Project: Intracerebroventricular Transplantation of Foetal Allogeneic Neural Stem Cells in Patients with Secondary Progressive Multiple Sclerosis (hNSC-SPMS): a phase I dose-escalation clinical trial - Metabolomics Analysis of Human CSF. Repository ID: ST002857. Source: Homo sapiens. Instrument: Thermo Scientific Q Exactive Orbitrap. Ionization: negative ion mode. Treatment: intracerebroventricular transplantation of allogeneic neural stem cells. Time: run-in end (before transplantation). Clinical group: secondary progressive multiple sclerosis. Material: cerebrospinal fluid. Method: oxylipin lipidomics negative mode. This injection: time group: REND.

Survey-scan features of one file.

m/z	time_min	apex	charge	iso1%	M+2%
107.9057	0.82	4.3e4	-	-	-
212.8863	0.82	3.7e4	-	-	-
253.3907	0.82	3.5e4	-	-	-
295.8737	0.82	3.2e4	-	-	-
170.8461	0.82	3.0e4	-	-	-
209.8334	0.82	2.1e5	-	-	-
161.8489	0.82	2.1e5	-	-	-
275.9575	0.82	1.6e5	-	-	-
181.8382	0.82	1.6e5	-	-	-
129.8661	0.82	1.5e5	-	-	-
171.0057	0.82	1.4e5	-	-	-
395.8251	0.82	8.7e4	-	-	-
123.8767	0.82	8.6e4	-	-	-
154.9177	0.82	8.1e4	-	-	-
397.8220	0.82	7.8e4	-	-	-
165.8429	0.82	6.9e4	-	-	-
375.8141	0.82	6.6e4	-	-	-
293.8770	0.82	5.3e4	-	-	-
308.9058	0.82	5.0e4	-	-	-
339.8635	0.82	4.8e4	-	-	-
475.7660	0.82	3.5e4	-	-	-
477.7628	0.82	3.2e4	-	-	-
191.8600	0.82	3.0e4	-	-	-
187.8908	0.82	3.0e4	-	-	-
299.0266	0.82	2.9e4	-	-	-
535.7218	0.82	2.7e4	-	-	-
163.8459	0.83	2.1e5	-	-	-
159.8777	0.83	1.1e5	-	-	-
241.7932	0.83	4.3e4	-	-	-
419.8041	0.83	4.3e4	-	-	-
417.8073	0.83	3.9e4	-	-	-
236.8639	0.83	3.6e4	-	-	-
621.9583	0.83	3.4e4	-	-	-
200.8860	0.83	2.7e4	-	-	-
141.8670	0.83	8.6e4	-	-	-
143.8641	0.83	5.2e4	-	-	-
296.8905	0.83	4.9e4	-	-	-
361.8460	0.83	4.4e4	-	-	-
198.8889	0.83	4.3e4	-	-	-
623.9550	0.83	4.2e4	-	-	-
164.9265	0.83	3.9e4	-	-	-
144.8718	0.83	3.4e4	-	-	-
298.8875	0.83	3.3e4	-	-	-
161.8748	0.84	6.7e4	-	-	-
228.9028	0.84	4.3e4	-	-	-
148.9487	0.84	4.0e4	-	-	-
221.8342	0.84	3.5e4	-	-	-
189.8701	0.84	3.4e4	-	-	-
230.8997	0.84	2.8e4	-	-	-
224.9047	0.84	2.4e4	-	-	-
586.9820	0.84	2.4e4	-	-	-
656.1606	0.84	2.3e4	-	-	-
157.8621	0.85	1.1e5	-	-	-
215.8682	0.85	8.4e4	-	-	-
128.8769	0.85	4.9e4	-	-	-
238.9317	0.85	4.4e4	-	-	-
170.8700	0.85	4.3e4	-	-	-
104.9525	0.85	3.5e4	-	-	-
306.9193	0.85	3.2e4	-	-	-
325.8878	0.85	3.0e4	-	-	-
223.8313	0.85	2.6e4	-	-	-
159.8592	0.85	7.4e4	-	-	-
199.8731	0.85	6.1e4	-	-	-
187.8730	0.85	5.3e4	-	-	-
174.9553	0.85	4.6e4	-	-	-
201.8701	0.85	3.6e4	-	-	-
158.9777	0.85	3.3e4	-	-	-
132.9663	0.86	1.1e5	-	-	-
341.9296	0.86	5.6e4	-	-	-
223.9178	0.86	5.6e4	-	-	-
217.9518	0.87	7.5e4	-	-	-
189.0400	0.87	3.4e5	-	-	-
375.0264	0.87	2.9e5	-	-	-
202.0719	0.87	2.5e5	-	-	-
111.0076	0.87	2.5e5	-	-	-
180.0661	0.87	2.3e5	-	-	-
151.0253	0.87	2.2e5	-	-	-
130.0499	0.87	2.1e5	-	-	-
185.9935	0.87	2.1e5	-	-	-
409.0108	0.87	2.1e5	-	-	-
243.0624	0.87	2.0e5	-	-	-
365.1359	0.87	1.8e5	-	-	-
267.0739	0.87	1.7e5	-	-	-
103.9190	0.87	1.7e5	-	-	-
205.0350	0.87	1.7e5	-	-	-
187.9773	0.87	1.6e5	-	-	-
119.0338	0.87	1.6e5	-	-	-
240.0493	0.87	1.5e5	-	-	-
203.0139	0.87	1.4e5	-	-	-
279.0395	0.87	1.4e5	-	-	-
187.0218	0.87	1.4e5	-	-	-
180.9169	0.87	1.2e5	-	-	-
242.0672	0.87	1.0e5	-	-	-
289.9737	0.87	9.4e4	-	-	-
457.9411	0.87	9.4e4	-	-	-
160.0608	0.87	9.2e4	-	-	-
243.9681	0.87	8.3e4	-	-	-
467.9589	0.87	8.2e4	-	-	-
133.0496	0.87	8.1e4	-	-	-
263.0091	0.87	7.1e4	-	-	-
